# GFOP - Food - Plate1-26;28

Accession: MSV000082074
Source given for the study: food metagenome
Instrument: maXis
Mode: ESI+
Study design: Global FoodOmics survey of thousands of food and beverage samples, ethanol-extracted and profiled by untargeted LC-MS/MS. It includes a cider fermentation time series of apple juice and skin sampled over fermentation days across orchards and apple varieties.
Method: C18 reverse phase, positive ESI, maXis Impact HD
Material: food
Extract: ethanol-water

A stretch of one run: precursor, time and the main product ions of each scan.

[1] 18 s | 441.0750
80.9484 (rel. int. 63) | 82.9454 (rel. int. 27) | 96.9218 (rel. int. 4)
116.9921 (rel. int. 6) | 135.0023 (rel. int. 16) | 154.9705 (rel. int. 2)
165.0026 (rel. int. 2) | 200.9713 (rel. int. 4) | 203.0165 (rel. int. 3)
203.0523 (rel. int. 100) | 204.0560 (rel. int. 6) | 225.0339 (rel. int. 16)
261.0109 (rel. int. 24) | 262.0107 (rel. int. 2) | 263.0097 (rel. int. 9)
266.0736 (rel. int. 2) | 365.1051 (rel. int. 12)

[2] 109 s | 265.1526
89.0398 (rel. int. 7) | 105.0688 (rel. int. 3) | 117.0337 (rel. int. 31)
118.0339 (rel. int. 3) | 123.0442 (rel. int. 11) | 134.0395 (rel. int. 4)
135.0462 (rel. int. 4) | 145.0282 (rel. int. 100) | 146.0317 (rel. int. 7)
149.0593 (rel. int. 20) | 177.0548 (rel. int. 77) | 178.0594 (rel. int. 13)

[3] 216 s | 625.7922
145.0494 (rel. int. 5) | 393.9684 (rel. int. 3) | 413.9766 (rel. int. 3)
475.9924 (rel. int. 3) | 477.9894 (rel. int. 6) | 478.9896 (rel. int. 4)
535.7617 (rel. int. 10) | 536.2619 (rel. int. 5) | 536.7599 (rel. int. 3)
540.0054 (rel. int. 9) | 541.0086 (rel. int. 9) | 558.0167 (rel. int. 4)
559.0198 (rel. int. 3) | 592.3851 (rel. int. 10) | 593.3886 (rel. int. 3)
616.7894 (rel. int. 18) | 617.2891 (rel. int. 14) | 617.7873 (rel. int. 7)
622.0289 (rel. int. 68) | 623.0319 (rel. int. 100) | 624.0347 (rel. int. 17)

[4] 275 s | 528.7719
107.0834 (rel. int. 7) | 109.0294 (rel. int. 6) | 115.0409 (rel. int. 6)
127.0387 (rel. int. 7) | 133.0487 (rel. int. 4) | 145.0472 (rel. int. 10)
147.1158 (rel. int. 5) | 161.1337 (rel. int. 7) | 166.0883 (rel. int. 5)
255.2106 (rel. int. 19) | 416.3525 (rel. int. 42) | 417.3555 (rel. int. 20)
457.2089 (rel. int. 15) | 457.7050 (rel. int. 8) | 462.7498 (rel. int. 6)
519.7561 (rel. int. 6) | 520.2516 (rel. int. 6) | 520.2841 (rel. int. 6)
520.7667 (rel. int. 4) | 528.7701 (rel. int. 100)

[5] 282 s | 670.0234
120.0798 (rel. int. 5) | 185.0914 (rel. int. 4) | 281.1184 (rel. int. 4)
540.0041 (rel. int. 6) | 622.0268 (rel. int. 100) | 623.0329 (rel. int. 18)
670.0266 (rel. int. 5)

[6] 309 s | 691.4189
280.1638 (rel. int. 3) | 353.2180 (rel. int. 4) | 354.2353 (rel. int. 5)
355.1904 (rel. int. 5) | 355.2429 (rel. int. 39) | 356.2477 (rel. int. 5)
357.1344 (rel. int. 4) | 357.2030 (rel. int. 100) | 358.2069 (rel. int. 26)
359.1556 (rel. int. 4) | 359.2076 (rel. int. 3) | 371.2208 (rel. int. 3)
622.0420 (rel. int. 3)

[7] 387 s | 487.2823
86.0966 (rel. int. 5) | 104.1072 (rel. int. 38) | 146.9812 (rel. int. 17)
184.0729 (rel. int. 4) | 198.9680 (rel. int. 2) | 216.9780 (rel. int. 3)
285.2428 (rel. int. 25) | 286.2453 (rel. int. 2) | 387.1923 (rel. int. 4)
431.2170 (rel. int. 100) | 432.2200 (rel. int. 14) | 450.2988 (rel. int. 8)
451.3002 (rel. int. 3) | 457.7469 (rel. int. 2) | 487.2835 (rel. int. 2)

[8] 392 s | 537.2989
86.0978 (rel. int. 4) | 104.1073 (rel. int. 36) | 146.9809 (rel. int. 18)
317.1764 (rel. int. 3) | 335.1905 (rel. int. 3) | 335.2567 (rel. int. 14)
437.2019 (rel. int. 3) | 471.1833 (rel. int. 6) | 481.2325 (rel. int. 100)
482.2343 (rel. int. 15) | 500.3133 (rel. int. 7) | 501.3169 (rel. int. 3)
537.2914 (rel. int. 3)

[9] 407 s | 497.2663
120.9664 (rel. int. 4) | 184.0729 (rel. int. 10) | 190.9661 (rel. int. 2)
195.0018 (rel. int. 8) | 210.9659 (rel. int. 3) | 228.9769 (rel. int. 8)
246.9883 (rel. int. 2) | 319.1937 (rel. int. 3) | 337.2055 (rel. int. 12)
337.2731 (rel. int. 30) | 338.2099 (rel. int. 3) | 338.2777 (rel. int. 7)
355.2213 (rel. int. 2) | 377.2638 (rel. int. 4) | 417.1741 (rel. int. 3)
439.2201 (rel. int. 9) | 455.1876 (rel. int. 9) | 456.1878 (rel. int. 3)
457.2335 (rel. int. 86) | 458.2375 (rel. int. 13) | 473.1978 (rel. int. 100)
474.2025 (rel. int. 24) | 475.2030 (rel. int. 6)

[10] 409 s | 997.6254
104.1071 (rel. int. 6) | 184.0732 (rel. int. 14) | 502.3307 (rel. int. 3)
520.3403 (rel. int. 100) | 521.3438 (rel. int. 30) | 522.3467 (rel. int. 5)

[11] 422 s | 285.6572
104.1077 (rel. int. 40) | 112.9916 (rel. int. 32) | 118.9209 (rel. int. 10)
125.0013 (rel. int. 21) | 131.0021 (rel. int. 24) | 136.9310 (rel. int. 24)
139.0314 (rel. int. 12) | 149.0123 (rel. int. 13) | 154.9416 (rel. int. 17)
162.9476 (rel. int. 13) | 172.9540 (rel. int. 17) | 180.9580 (rel. int. 22)
181.9666 (rel. int. 8) | 184.0731 (rel. int. 100) | 185.0746 (rel. int. 7)
190.9621 (rel. int. 7) | 192.9581 (rel. int. 8) | 198.9683 (rel. int. 39)
199.9742 (rel. int. 7) | 210.9658 (rel. int. 18) | 216.9788 (rel. int. 29)
240.0979 (rel. int. 9) | 246.9858 (rel. int. 6) | 254.9971 (rel. int. 6)

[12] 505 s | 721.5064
184.0696 (rel. int. 10) | 721.5107 (rel. int. 100)
